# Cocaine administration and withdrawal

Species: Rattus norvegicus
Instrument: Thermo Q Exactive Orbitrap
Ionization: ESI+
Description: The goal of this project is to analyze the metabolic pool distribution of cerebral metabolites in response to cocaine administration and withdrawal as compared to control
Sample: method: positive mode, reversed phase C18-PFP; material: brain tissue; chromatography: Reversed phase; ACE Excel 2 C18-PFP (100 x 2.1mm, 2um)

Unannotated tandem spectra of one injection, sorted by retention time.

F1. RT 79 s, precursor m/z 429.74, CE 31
140.18[6] / 162.06[18] / 169.20[7] / 186.13[75]
245.06[7] / 294.00[24] / 328.76[4] / 341.16[100]
342.26[17] / 353.03[25] / 358.50[7] / 359.74[6]
367.19[7] / 370.29[6] / 371.36[9] / 386.22[5]
401.50[6] / 411.20[8] / 412.30[7] / 413.19[8]
418.74[5] / 421.34[7]

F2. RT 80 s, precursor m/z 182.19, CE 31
136.05[25] / 163.04[3] / 165.04[100] / 166.11[3]

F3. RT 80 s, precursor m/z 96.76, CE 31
55.26[38] / 68.09[8] / 69.04[100] / 79.11[82]
97.10[4]

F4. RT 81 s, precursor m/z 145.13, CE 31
85.13[100] / 86.15[6] / 99.20[2] / 103.17[5]
127.07[45]

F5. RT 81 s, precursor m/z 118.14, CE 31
72.11[100] / 100.07[32]

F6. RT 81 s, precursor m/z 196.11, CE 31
164.02[3] / 178.04[100] / 179.04[7] / 196.04[28]

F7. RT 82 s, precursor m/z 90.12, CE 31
59.11[3] / 60.41[11] / 61.36[24] / 62.07[76]
72.14[100] / 73.20[6] / 90.24[2]

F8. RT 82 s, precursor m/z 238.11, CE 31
178.20[5] / 192.11[10] / 194.08[27] / 195.19[3]
202.13[3] / 220.11[100] / 221.18[11]

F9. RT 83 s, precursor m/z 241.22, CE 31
84.18[21] / 98.21[3] / 128.15[28] / 144.14[14]
158.18[3] / 168.11[5] / 194.08[2] / 196.07[100]
197.14[10] / 213.13[7] / 220.17[2] / 222.05[18]
223.16[4] / 241.25[6]

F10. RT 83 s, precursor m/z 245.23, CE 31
113.08[7] / 115.12[32] / 116.16[2] / 127.11[7]
139.12[7] / 157.13[100] / 158.11[26] / 172.13[9]
175.10[96] / 176.18[7] / 203.21[8] / 214.06[87]
215.16[11] / 227.17[7] / 228.18[2]

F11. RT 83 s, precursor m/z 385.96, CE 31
134.04[8] / 137.08[2] / 232.09[3] / 250.07[100]

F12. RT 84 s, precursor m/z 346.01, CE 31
152.11[100]

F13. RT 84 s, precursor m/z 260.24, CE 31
84.13[21] / 129.08[100] / 130.20[5] / 147.08[14]
197.28[3] / 213.10[3] / 223.07[3] / 241.06[60]
242.14[24] / 243.13[56] / 244.28[3]

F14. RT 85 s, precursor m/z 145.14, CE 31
85.12[100] / 86.11[6] / 103.22[4] / 127.04[40]

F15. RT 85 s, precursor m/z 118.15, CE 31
72.09[100]

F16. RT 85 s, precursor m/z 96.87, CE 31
55.13[58] / 66.97[9] / 68.16[41] / 69.17[100]
70.30[3] / 79.25[29] / 88.15[8] / 97.11[4]

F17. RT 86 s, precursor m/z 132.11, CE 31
86.16[100]

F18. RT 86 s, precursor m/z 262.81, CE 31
86.24[5] / 131.25[5] / 132.09[100] / 172.99[11]
187.04[12] / 213.09[2] / 217.05[4] / 230.97[26]
244.17[4] / 245.12[10] / 248.97[2]

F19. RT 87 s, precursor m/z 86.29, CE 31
69.17[100]

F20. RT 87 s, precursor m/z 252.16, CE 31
136.11[35] / 137.18[2] / 162.18[31] / 163.14[3]
188.12[8] / 192.06[11] / 206.07[53] / 207.06[5]
234.09[100] / 235.06[10]

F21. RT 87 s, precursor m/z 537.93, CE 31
245.04[100] / 406.34[11] / 406.96[35] / 529.07[38]

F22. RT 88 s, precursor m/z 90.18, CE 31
59.11[16] / 62.06[33] / 72.22[100]

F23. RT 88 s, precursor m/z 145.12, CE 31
85.18[100] / 86.18[4] / 103.10[3] / 127.06[32]

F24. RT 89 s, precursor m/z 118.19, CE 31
72.13[100]

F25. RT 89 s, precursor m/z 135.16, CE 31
89.14[100]

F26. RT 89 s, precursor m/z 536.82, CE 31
268.94[100] / 401.05[4] / 404.59[2]

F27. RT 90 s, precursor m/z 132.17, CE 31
86.25[100]

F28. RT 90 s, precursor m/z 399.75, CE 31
166.07[48] / 173.99[29] / 237.16[34] / 249.08[31]
250.04[62] / 268.19[63] / 272.30[33] / 295.63[23]
301.75[26] / 337.19[24] / 339.40[47] / 341.01[26]
342.26[28] / 353.10[30] / 356.07[32] / 357.29[35]
368.04[100] / 372.24[34] / 381.33[62] / 382.34[96]
383.34[37] / 385.19[38]

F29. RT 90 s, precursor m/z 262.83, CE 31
86.22[7] / 131.12[10] / 132.20[23] / 148.13[9]
149.11[7] / 152.15[6] / 173.06[15] / 178.16[9]
187.06[18] / 194.13[6] / 204.12[100] / 205.21[7]
206.34[6] / 216.09[21] / 216.98[12] / 218.05[9]
221.16[11] / 230.84[33] / 233.71[5] / 244.01[29]
245.08[14] / 246.07[10]

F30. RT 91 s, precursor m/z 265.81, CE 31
86.16[4] / 131.10[13] / 132.21[19] / 135.20[7]
150.17[5] / 175.95[4] / 180.25[18] / 181.18[5]
191.14[100] / 192.06[18] / 207.19[5] / 218.97[25]
220.17[10] / 221.24[5] / 233.04[5] / 234.00[5]
237.03[7] / 238.14[4] / 247.05[33] / 248.09[11]
251.10[34] / 256.45[7]

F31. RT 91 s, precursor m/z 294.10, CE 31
276.23[100]

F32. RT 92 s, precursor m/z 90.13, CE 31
60.80[27] / 61.59[74] / 62.23[36] / 72.10[100]
73.05[7]

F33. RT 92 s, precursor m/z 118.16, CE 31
72.11[100]

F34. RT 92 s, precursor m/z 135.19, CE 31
89.16[100]

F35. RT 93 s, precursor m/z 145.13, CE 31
85.14[100] / 86.13[6] / 99.12[4] / 103.12[5]
127.07[50]

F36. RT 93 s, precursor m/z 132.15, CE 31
86.17[100]

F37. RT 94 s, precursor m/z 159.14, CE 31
99.14[100] / 100.10[62] / 117.11[11] / 141.02[23]

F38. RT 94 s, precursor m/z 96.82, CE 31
53.01[50] / 55.17[75] / 69.19[88] / 70.31[22]
79.01[100] / 80.11[96] / 81.08[24]

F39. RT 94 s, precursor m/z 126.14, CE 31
109.08[100]

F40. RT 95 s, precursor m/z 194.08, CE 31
152.13[100]

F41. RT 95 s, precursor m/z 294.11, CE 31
276.18[100]

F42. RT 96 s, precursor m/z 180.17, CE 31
110.14[20] / 132.26[4] / 133.15[22] / 134.19[42]
135.16[31] / 137.07[100] / 138.19[26] / 145.14[2]
151.19[4] / 152.12[6] / 161.14[5] / 162.14[49]
163.19[46] / 164.39[5] / 165.17[7] / 180.12[61]

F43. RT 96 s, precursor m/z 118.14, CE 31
72.15[100]

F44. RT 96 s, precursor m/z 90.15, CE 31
61.35[37] / 62.08[100] / 72.08[99] / 73.13[2]
90.01[5]

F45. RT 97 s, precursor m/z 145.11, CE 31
85.12[100] / 86.09[7] / 99.11[3] / 103.18[4]
127.07[42]

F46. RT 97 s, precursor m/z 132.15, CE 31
86.13[100]

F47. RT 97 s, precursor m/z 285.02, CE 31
153.14[100]

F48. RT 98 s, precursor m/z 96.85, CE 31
55.18[19] / 67.06[7] / 68.19[5] / 69.20[100]
79.15[45] / 82.10[5] / 97.25[3]

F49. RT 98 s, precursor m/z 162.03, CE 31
90.12[14] / 116.08[39] / 144.00[100]

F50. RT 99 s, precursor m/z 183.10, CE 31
126.08[5] / 134.17[3] / 135.14[5] / 136.20[2]
152.07[3] / 155.06[100] / 156.14[7] / 165.02[6]
166.11[3] / 183.21[2]

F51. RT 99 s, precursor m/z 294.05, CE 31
210.25[11] / 275.09[7] / 276.16[100]

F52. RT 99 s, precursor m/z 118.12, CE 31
72.12[100]

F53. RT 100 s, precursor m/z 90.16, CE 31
58.23[3] / 60.03[4] / 61.48[58] / 62.11[44]
72.08[100] / 73.15[7] / 90.10[6]

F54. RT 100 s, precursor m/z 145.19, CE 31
85.12[100] / 86.10[7] / 99.09[3] / 103.10[5]
127.08[45]

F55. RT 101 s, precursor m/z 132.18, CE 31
86.13[100]

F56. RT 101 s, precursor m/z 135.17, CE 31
89.14[100] / 107.18[2]

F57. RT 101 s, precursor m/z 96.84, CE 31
55.22[54] / 63.10[7] / 68.18[4] / 69.15[75]
79.08[100] / 88.27[7] / 97.12[5]

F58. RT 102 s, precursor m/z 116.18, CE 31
70.11[100] / 84.08[4] / 88.15[2] / 98.03[3]

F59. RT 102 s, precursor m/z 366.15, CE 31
236.12[100] / 347.14[3] / 348.19[10]

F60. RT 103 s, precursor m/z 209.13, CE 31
163.11[2] / 192.06[100]

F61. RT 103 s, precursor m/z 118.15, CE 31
72.12[100]

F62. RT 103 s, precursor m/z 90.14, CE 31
56.29[3] / 60.34[11] / 61.82[100] / 72.05[78]
73.27[3]

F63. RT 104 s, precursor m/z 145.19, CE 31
85.10[100] / 86.11[5] / 99.18[2] / 103.17[3]
127.07[33]
